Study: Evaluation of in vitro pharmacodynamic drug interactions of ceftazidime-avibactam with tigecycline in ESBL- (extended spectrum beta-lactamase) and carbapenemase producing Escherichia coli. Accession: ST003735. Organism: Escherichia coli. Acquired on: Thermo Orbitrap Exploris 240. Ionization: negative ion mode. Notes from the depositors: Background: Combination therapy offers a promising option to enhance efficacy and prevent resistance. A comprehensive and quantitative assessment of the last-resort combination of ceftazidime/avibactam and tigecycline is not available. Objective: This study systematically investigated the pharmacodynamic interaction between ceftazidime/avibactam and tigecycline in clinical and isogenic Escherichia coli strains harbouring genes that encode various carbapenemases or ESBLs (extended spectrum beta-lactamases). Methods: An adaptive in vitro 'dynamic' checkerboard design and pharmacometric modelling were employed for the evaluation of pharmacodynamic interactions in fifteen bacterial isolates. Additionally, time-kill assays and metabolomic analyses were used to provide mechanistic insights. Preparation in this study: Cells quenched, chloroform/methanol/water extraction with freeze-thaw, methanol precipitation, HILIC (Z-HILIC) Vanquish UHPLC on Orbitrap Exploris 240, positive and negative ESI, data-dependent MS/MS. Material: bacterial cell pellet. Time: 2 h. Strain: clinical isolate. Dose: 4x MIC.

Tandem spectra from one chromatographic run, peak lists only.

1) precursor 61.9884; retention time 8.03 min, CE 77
[61.9884 100; 45.9935 6]

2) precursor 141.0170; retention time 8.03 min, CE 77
[59.0139 100]

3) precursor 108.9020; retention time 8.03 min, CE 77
[108.9022 100; 56.6775 25; 43.2171 23]

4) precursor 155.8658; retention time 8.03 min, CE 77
[130.8266 34; 65.5081 36; 57.9758 100; 57.6415 31; 43.6756 34; 43.5103 39; 40.4309 37]

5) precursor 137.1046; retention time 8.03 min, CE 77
[137.1047 100; 116.2749 4; 93.0351 5; 91.4000 5; 85.2023 4; 78.6378 4; 72.1480 4; 42.3214 4]

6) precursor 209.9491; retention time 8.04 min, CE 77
[165.0250 84; 82.3148 89; 64.5749 100]

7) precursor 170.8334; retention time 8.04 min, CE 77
[126.2229 100; 51.5593 88; 40.6676 93]

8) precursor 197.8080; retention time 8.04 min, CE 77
[119.3192 92; 98.4525 89; 81.4057 100; 60.5669 87]

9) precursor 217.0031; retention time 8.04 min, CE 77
[217.0011 7; 174.9927 32; 59.0139 100]

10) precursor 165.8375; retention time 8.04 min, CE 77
[126.4442 98; 43.6438 100]

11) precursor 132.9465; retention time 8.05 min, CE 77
[98.1309 14; 66.9998 13; 59.0139 100; 52.9793 14]

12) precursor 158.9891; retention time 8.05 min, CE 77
[114.9212 3; 61.0182 4; 59.0139 100]

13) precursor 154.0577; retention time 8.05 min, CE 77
[130.3184 6; 110.6104 7; 91.1150 6; 57.0990 7; 47.9995 100; 45.0070 6; 44.0808 7]

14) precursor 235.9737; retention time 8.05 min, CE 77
[179.8763 7; 152.6978 8; 67.2887 8; 59.0139 100; 51.1037 6]

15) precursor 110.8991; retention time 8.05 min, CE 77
[110.8999 22; 98.8795 17; 41.9986 100]

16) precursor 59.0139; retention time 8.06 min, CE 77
[59.0139 100]

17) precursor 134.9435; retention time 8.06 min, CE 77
[92.0254 69; 77.0533 22; 72.9682 23; 59.0140 100]

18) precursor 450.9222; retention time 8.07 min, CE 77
[156.9910 38; 59.0139 100]

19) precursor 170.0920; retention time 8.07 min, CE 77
[170.0915 74; 153.0651 100; 147.9553 15; 72.0093 50]

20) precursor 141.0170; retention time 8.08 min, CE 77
[59.0139 100]

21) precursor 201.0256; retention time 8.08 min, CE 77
[201.0260 5; 157.0365 6; 59.0139 100]

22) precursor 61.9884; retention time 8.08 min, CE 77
[61.9884 100; 45.9935 8]

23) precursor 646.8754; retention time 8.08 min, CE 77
[425.7937 4; 382.7776 3; 328.9383 3; 156.9910 100; 82.9320 4]

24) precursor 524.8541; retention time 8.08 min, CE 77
[329.7997 18; 156.9911 26; 135.0479 19; 132.9463 100; 73.0577 18; 59.0139 69]

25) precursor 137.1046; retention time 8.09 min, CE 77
[137.1047 100; 119.2329 6; 94.2956 5; 82.9743 5; 58.1614 5; 49.5961 6; 45.0817 5]

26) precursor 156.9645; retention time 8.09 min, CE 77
[59.0139 100]

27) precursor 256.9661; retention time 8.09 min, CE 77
[240.8389 5; 218.9962 5; 154.2585 5; 83.3157 5; 69.7044 5; 59.0139 100]

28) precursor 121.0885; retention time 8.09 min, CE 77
[121.0885 100; 93.9295 7; 79.0333 7; 61.9374 6; 56.9109 6; 40.0586 6]

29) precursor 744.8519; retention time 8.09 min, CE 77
[616.3535 4; 600.1359 4; 295.7537 4; 156.9909 100]

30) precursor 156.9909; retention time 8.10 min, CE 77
[59.0139 100]

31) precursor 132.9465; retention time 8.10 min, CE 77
[125.8417 10; 91.9232 9; 59.0139 100; 50.0554 9; 41.0252 11]

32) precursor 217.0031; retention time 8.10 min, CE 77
[217.0031 12; 174.9927 32; 59.0139 100]

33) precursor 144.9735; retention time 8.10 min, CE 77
[89.2940 12; 59.0140 57; 50.4886 13; 44.9984 100; 41.8534 13]

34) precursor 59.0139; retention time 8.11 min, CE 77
[59.0140 100; 41.5451 26]

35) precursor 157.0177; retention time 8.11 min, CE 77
[59.0139 100]

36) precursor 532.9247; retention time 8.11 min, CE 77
[510.7049 16; 504.9616 16; 486.2624 18; 141.0167 84; 111.8445 14; 59.0139 100]

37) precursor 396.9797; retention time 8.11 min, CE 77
[322.9780 21; 255.0839 21; 201.0260 80; 161.0105 19; 145.8442 22; 120.0785 20; 97.9215 20; 59.0137 100]

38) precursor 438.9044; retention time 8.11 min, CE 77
[294.9537 21; 221.1117 18; 158.9893 23; 59.0140 100]

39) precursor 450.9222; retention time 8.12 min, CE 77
[156.9910 34; 59.0139 100]

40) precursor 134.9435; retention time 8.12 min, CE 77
[92.0254 58; 91.0369 32; 59.0141 100]
